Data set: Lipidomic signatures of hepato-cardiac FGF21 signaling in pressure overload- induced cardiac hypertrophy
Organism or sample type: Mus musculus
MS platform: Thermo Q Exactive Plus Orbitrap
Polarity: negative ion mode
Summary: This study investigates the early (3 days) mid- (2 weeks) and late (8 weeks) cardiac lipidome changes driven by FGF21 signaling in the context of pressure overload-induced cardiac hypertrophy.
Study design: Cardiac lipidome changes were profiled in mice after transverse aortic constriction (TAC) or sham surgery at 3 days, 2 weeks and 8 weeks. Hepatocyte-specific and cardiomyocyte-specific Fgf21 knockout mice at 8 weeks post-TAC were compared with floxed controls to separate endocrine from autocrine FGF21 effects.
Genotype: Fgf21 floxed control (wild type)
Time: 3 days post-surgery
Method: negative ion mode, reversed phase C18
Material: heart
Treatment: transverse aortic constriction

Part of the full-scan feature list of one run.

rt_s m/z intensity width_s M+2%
1017 597.0187 6.1e4 95 -
1018 209.8220 2.1e5 12 -
1018 157.8997 1.2e5 51 -
1018 170.8863 1.0e5 7 -
1018 247.8988 6.8e4 17 -
1018 246.8949 1.6e5 34 -
1018 339.7884 1.0e5 36 -
1018 287.8467 1.0e5 14 -
1018 338.9463 8.2e4 10 -
1018 231.8012 8.0e4 10 -
1019 236.8415 7.3e4 16 -
1019 200.8505 6.7e4 27 -
1019 218.9879 1.2e5 3 -
1021 332.9987 6.2e4 117 -
1023 932.8665 7.7e4 4 -
1026 277.8749 2.3e5 88 -
1031 932.8666 1.0e5 4 -
1033 249.8919 1.2e5 48 -
1033 255.7910 8.1e4 7 -
1033 353.0048 6.0e4 91 -
1034 218.8770 2.2e5 7 -
1034 172.8308 1.9e5 7 -
1034 191.8558 1.7e5 5 -
1034 314.7664 1.3e5 5 -
1034 268.8757 1.2e5 7 -
1034 200.8920 1.1e5 6 -
1034 201.8472 1.1e5 4 -
1034 236.8167 1.1e5 6 -
1034 197.9623 1.0e5 4 -
1034 213.8649 1.0e5 6 -
1034 294.9506 9.5e4 6 -
1034 235.8198 9.2e4 5 -
1034 224.8810 8.3e4 6 -
1034 295.8947 7.9e4 9 -
1034 178.8578 7.5e4 6 -
1034 164.8367 6.8e4 6 -
1034 182.9184 6.1e4 7 -
1034 174.8598 6.1e4 6 -
1035 193.8528 1.8e5 5 -
1035 164.8383 1.7e5 5 -
1035 253.7938 1.5e5 9 -
1035 185.9102 1.5e5 5 -
1035 226.9087 1.4e5 6 -
1035 162.8413 1.3e5 7 -
1035 229.8042 1.3e5 6 -
1035 222.8403 1.3e5 7 -
1035 312.7694 1.3e5 7 -
1035 294.8969 1.2e5 9 -
1035 180.8585 1.0e5 6 -
1035 183.8969 9.5e4 4 -
1035 423.0081 9.0e4 34 -
1035 326.8888 7.6e4 8 -
1035 261.9144 7.2e4 5 -
1035 356.9150 7.1e4 5 -
1035 173.8680 6.9e4 5 -
1035 338.7905 6.4e4 10 -
1035 296.8923 6.3e4 12 -
1035 166.8339 6.2e4 6 -
1035 211.8191 6.0e4 10 -
1035 349.8172 6.0e4 7 -
1036 217.9004 2.4e5 6 -
1036 244.9531 1.6e5 6 -
1036 287.8468 7.7e4 7 -
1036 338.9463 6.9e4 6 -
1036 322.7982 6.2e4 9 -
1052 217.9005 1.4e5 6 -
1052 180.9884 8.9e4 182 -
1052 164.8383 8.1e4 6 -
1053 222.8403 8.1e4 6 -
1053 162.8413 1.1e5 6 -
1053 368.9998 5.9e4 40 -
1058 399.0270 6.0e4 6 -
1060 194.9879 8.0e4 110 -
1061 443.8239 1.1e5 17 -
1062 218.9880 1.0e5 6 -
1067 222.8839 2.0e5 9 -
1070 164.8383 8.4e4 8 -
1070 218.9881 1.1e5 9 -
1082 164.8382 7.0e4 3 -
1083 218.9881 1.1e5 12 -
1083 319.8176 2.1e5 73 -
1084 261.7753 1.3e5 57 -
1089 263.7724 1.2e5 71 -
1090 1190.0645 9.4e4 3 43
1092 323.8118 6.5e4 46 -
1093 321.8147 2.0e5 68 -
1094 218.9881 9.7e4 7 -
1096 225.7980 7.1e4 97 -
1096 199.8502 6.4e4 5 -
1101 164.8382 6.9e4 6 -
1106 581.5274 1.1e5 55 -
1106 164.8383 9.2e4 4 -
1106 181.8365 6.4e4 32 -
1106 201.8012 2.3e5 58 -
1107 609.5584 7.9e4 84 -
1108 160.8409 7.5e4 63 -
1108 162.8380 6.2e4 73 -
1109 164.8381 8.1e4 3 -
1111 379.2694 8.5e4 97 -
1114 164.8382 8.2e4 5 -
